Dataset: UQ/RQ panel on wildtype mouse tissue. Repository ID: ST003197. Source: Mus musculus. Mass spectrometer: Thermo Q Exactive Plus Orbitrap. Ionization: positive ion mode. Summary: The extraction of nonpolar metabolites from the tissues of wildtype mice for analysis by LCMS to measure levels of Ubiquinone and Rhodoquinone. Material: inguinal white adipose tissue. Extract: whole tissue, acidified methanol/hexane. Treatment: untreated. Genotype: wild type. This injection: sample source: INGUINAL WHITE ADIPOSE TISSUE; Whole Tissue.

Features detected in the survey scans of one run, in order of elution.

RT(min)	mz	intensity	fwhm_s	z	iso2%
8.13	601.5	1.7e4	1	-	-
8.13	943.7	3.8e4	3	-	-
8.13	773.6	3.0e4	3	-	-
8.13	877.7	2.7e4	10	-	-
8.13	929.2	2.6e4	11	-	-
8.13	610.6	2.4e4	1	-	-
8.13	848.6	1.2e4	9	-	-
8.13	618.6	9.8e3	2	1	-
8.13	843.7	2.2e4	2	-	-
8.13	771.6	1.7e4	3	-	-
8.13	816.6	1.0e4	2	-	-
8.13	873.7	1.0e4	1	-	-
8.13	657.5	2.5e4	1	-	-
8.13	610.6	2.5e4	2	-	-
8.13	835.6	2.4e4	3	-	-
8.13	829.6	2.0e4	2	-	-
8.13	888.7	2.0e4	5	-	-
8.13	833.6	1.8e4	2	-	-
8.13	794.6	1.3e4	5	-	-
8.13	852.7	1.3e4	3	-	-
8.13	780.6	1.2e4	2	-	-
8.13	698.7	9.9e3	1	-	-
8.14	628.5	2.5e4	4	-	-
8.14	707.5	1.7e4	12	-	-
8.14	668.6	3.1e4	2	-	-
8.14	610.6	2.1e4	1	-	-
8.14	952.8	3.1e4	13	-	-
8.14	665.5	3.1e4	14	-	-
8.14	638.6	2.3e4	2	-	-
8.15	605.5	2.3e4	2	-	-
8.15	610.6	2.1e4	1	-	-
8.16	657.5	2.3e4	1	-	-
8.16	771.6	1.9e4	1	-	-
8.16	630.8	1.5e4	11	-	-
8.16	687.5	1.0e4	4	-	-
8.16	668.6	3.5e4	1	-	-
8.16	977.8	1.3e4	9	-	-
8.16	639.6	1.0e4	1	-	-
8.16	757.6	2.8e4	3	-	-
8.16	656.5	1.4e4	2	-	-
8.16	684.4	1.1e4	3	-	-
8.17	857.7	4.6e4	12	-	-
8.17	629.5	3.2e4	8	-	-
8.17	827.6	2.7e4	6	-	-
8.17	610.6	2.7e4	3	-	-
8.17	888.7	2.5e4	5	-	-
8.17	601.5	2.3e4	2	-	-
8.17	829.6	1.9e4	1	1	-
8.17	661.5	1.4e4	7	-	-
8.17	875.6	1.4e4	4	-	-
8.17	662.7	1.3e4	3	-	-
8.17	798.6	1.3e4	7	-	-
8.17	703.5	1.2e4	4	-	-
8.17	824.6	1.1e4	3	-	-
8.17	958.7	1.1e4	3	-	-
8.17	739.5	9.0e3	9	-	-
8.17	834.5	8.9e3	2	-	-
8.17	943.7	3.4e4	2	-	-
8.17	787.6	3.1e4	38	-	-
8.17	825.6	3.0e4	29	-	-
8.17	835.6	2.4e4	11	-	-
8.17	795.6	1.9e4	6	-	-
8.17	851.6	1.9e4	3	-	-
8.17	770.6	1.8e4	3	-	-
8.17	817.6	1.6e4	2	-	-
8.17	771.6	1.4e4	2	-	-
8.17	878.7	1.2e4	3	-	-
8.17	978.8	1.1e4	5	-	-
8.17	804.6	1.1e4	3	-	-
8.17	981.7	1.0e4	1	-	-
8.17	698.7	8.9e3	3	-	-
8.17	843.7	2.0e4	1	1	-
8.17	605.5	2.3e4	1	1	-
8.18	604.6	3.1e4	1	-	-
8.18	766.6	2.0e4	1	-	-
8.18	873.7	1.2e4	4	-	-
8.18	728.5	9.1e3	2	-	-
8.18	668.6	3.3e4	1	-	-
8.18	851.7	1.4e4	5	-	-
8.18	738.5	1.1e4	3	-	-
8.18	605.5	2.7e4	1	1	-
8.18	622.4	1.2e4	3	-	-
8.18	634.5	4.0e4	6	-	-
8.18	613.6	2.2e4	1	-	-
8.18	610.2	9.5e3	3	-	-
8.19	672.5	1.9e4	12	-	-
8.19	611.6	1.1e4	1	-	-
8.19	799.6	3.7e4	68	-	-
8.19	797.6	2.5e4	2	1	-
8.19	773.6	2.5e4	2	-	-
8.19	829.6	1.8e4	2	-	-
8.19	874.8	1.7e4	2	-	-
8.19	956.8	1.6e4	6	-	-
8.19	656.5	1.6e4	1	-	-
8.19	631.6	1.5e4	6	-	-
8.19	772.6	1.4e4	2	-	-
8.19	833.6	1.3e4	4	1	-
8.19	756.6	1.2e4	1	-	-
8.19	876.7	9.0e3	5	-	-
8.19	879.8	2.3e4	4	-	-
